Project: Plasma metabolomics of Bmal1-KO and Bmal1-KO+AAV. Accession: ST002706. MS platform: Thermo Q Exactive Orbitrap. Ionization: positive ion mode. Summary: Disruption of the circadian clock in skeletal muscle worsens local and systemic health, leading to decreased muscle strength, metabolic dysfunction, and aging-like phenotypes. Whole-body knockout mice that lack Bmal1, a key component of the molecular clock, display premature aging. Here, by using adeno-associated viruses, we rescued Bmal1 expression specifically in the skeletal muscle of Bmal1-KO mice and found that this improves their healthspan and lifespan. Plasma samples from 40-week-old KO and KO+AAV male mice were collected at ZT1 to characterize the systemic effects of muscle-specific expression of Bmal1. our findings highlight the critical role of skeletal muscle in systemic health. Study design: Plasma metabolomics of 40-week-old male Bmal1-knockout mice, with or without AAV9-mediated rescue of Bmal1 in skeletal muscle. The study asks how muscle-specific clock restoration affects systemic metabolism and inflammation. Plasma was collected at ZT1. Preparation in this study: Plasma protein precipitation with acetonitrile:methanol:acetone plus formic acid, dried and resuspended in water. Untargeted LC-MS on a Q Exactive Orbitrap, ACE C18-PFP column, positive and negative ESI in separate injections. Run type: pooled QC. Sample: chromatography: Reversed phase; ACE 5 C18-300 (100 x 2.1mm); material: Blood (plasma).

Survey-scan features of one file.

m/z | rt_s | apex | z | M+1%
541.121 | 41 | 5.7e4 | - | -
259.187 | 41 | 5.5e4 | - | -
109.084 | 41 | 5.3e4 | - | -
297.029 | 41 | 5.2e4 | - | -
174.938 | 41 | 5.1e4 | - | -
135.062 | 41 | 4.7e4 | - | -
502.991 | 41 | 4.5e4 | - | -
346.951 | 41 | 4.5e4 | - | -
402.056 | 42 | 3.6e5 | - | -
266.082 | 42 | 3.4e5 | - | -
507.085 | 42 | 3.3e5 | - | -
129.052 | 42 | 2.9e5 | - | -
438.096 | 42 | 2.9e5 | - | -
100.056 | 42 | 2.8e5 | - | -
214.068 | 42 | 2.7e5 | - | -
491.111 | 42 | 2.7e5 | - | -
454.070 | 42 | 2.7e5 | - | -
559.098 | 42 | 2.6e5 | - | -
423.123 | 42 | 2.5e5 | - | -
627.086 | 42 | 2.3e5 | - | -
611.112 | 42 | 2.2e5 | - | -
223.187 | 42 | 2.2e5 | - | -
137.019 | 42 | 2.1e5 | - | -
113.079 | 42 | 2.1e5 | - | -
506.084 | 42 | 2.1e5 | - | -
543.125 | 42 | 2.0e5 | - | -
679.099 | 42 | 1.9e5 | - | -
610.111 | 42 | 1.9e5 | - | -
470.044 | 42 | 1.9e5 | - | -
663.125 | 42 | 1.9e5 | - | -
106.951 | 42 | 1.9e5 | - | -
558.097 | 42 | 1.8e5 | - | -
418.030 | 42 | 1.8e5 | - | -
662.124 | 42 | 1.7e5 | - | -
239.161 | 42 | 1.7e5 | - | -
314.003 | 42 | 1.7e5 | - | -
422.123 | 42 | 1.7e5 | - | -
574.071 | 42 | 1.5e5 | - | -
678.099 | 42 | 1.5e5 | - | -
256.973 | 42 | 1.4e5 | - | -
626.084 | 42 | 1.3e5 | - | -
647.152 | 42 | 1.3e5 | - | -
475.138 | 42 | 1.3e5 | - | -
223.114 | 42 | 1.3e5 | - | -
278.964 | 42 | 1.3e5 | - | -
333.068 | 42 | 1.3e5 | - | -
594.137 | 42 | 1.3e5 | - | -
715.139 | 42 | 1.2e5 | - | -
646.151 | 42 | 1.2e5 | - | -
120.099 | 42 | 1.2e5 | - | -
281.055 | 42 | 1.1e5 | - | -
385.082 | 42 | 1.1e5 | - | -
730.111 | 42 | 1.1e5 | - | -
74.002 | 42 | 1.0e5 | - | -
168.966 | 42 | 1.0e5 | - | -
139.130 | 42 | 9.6e4 | - | -
437.096 | 42 | 9.6e4 | - | -
783.127 | 42 | 9.5e4 | - | -
97.047 | 42 | 9.4e4 | - | -
88.068 | 42 | 9.2e4 | - | -
747.086 | 42 | 9.1e4 | - | -
642.058 | 42 | 9.0e4 | - | -
698.164 | 42 | 8.9e4 | - | -
93.053 | 42 | 8.8e4 | - | -
699.164 | 42 | 8.1e4 | - | -
151.094 | 42 | 7.9e4 | - | -
401.056 | 42 | 7.8e4 | - | -
265.081 | 42 | 7.4e4 | - | -
99.055 | 42 | 7.1e4 | - | -
609.108 | 42 | 7.1e4 | - | -
136.073 | 42 | 7.0e4 | - | -
369.108 | 42 | 7.0e4 | - | -
181.085 | 42 | 6.7e4 | - | -
579.164 | 42 | 6.7e4 | - | -
526.149 | 42 | 6.6e4 | - | -
766.152 | 42 | 6.5e4 | 1 | 76
397.291 | 42 | 6.5e4 | - | -
413.265 | 42 | 6.4e4 | - | -
376.108 | 42 | 6.3e4 | - | -
167.125 | 42 | 6.2e4 | - | -
99.063 | 42 | 5.9e4 | - | -
489.109 | 42 | 5.9e4 | - | -
109.041 | 42 | 5.7e4 | - | -
421.122 | 42 | 5.6e4 | - | -
242.924 | 42 | 5.6e4 | - | -
630.176 | 42 | 5.6e4 | - | -
661.123 | 42 | 5.5e4 | - | -
119.062 | 42 | 5.3e4 | - | -
578.163 | 42 | 5.2e4 | - | -
593.136 | 42 | 5.1e4 | - | -
149.078 | 42 | 5.0e4 | - | -
631.178 | 42 | 4.9e4 | - | -
798.099 | 42 | 4.8e4 | - | -
119.029 | 42 | 4.6e4 | - | -
193.141 | 42 | 4.2e4 | - | -
185.042 | 42 | 4.0e4 | - | -
95.068 | 42 | 4.0e4 | - | -
555.005 | 42 | 3.9e4 | - | -
213.067 | 42 | 3.8e4 | - | -
191.125 | 42 | 3.5e4 | - | -
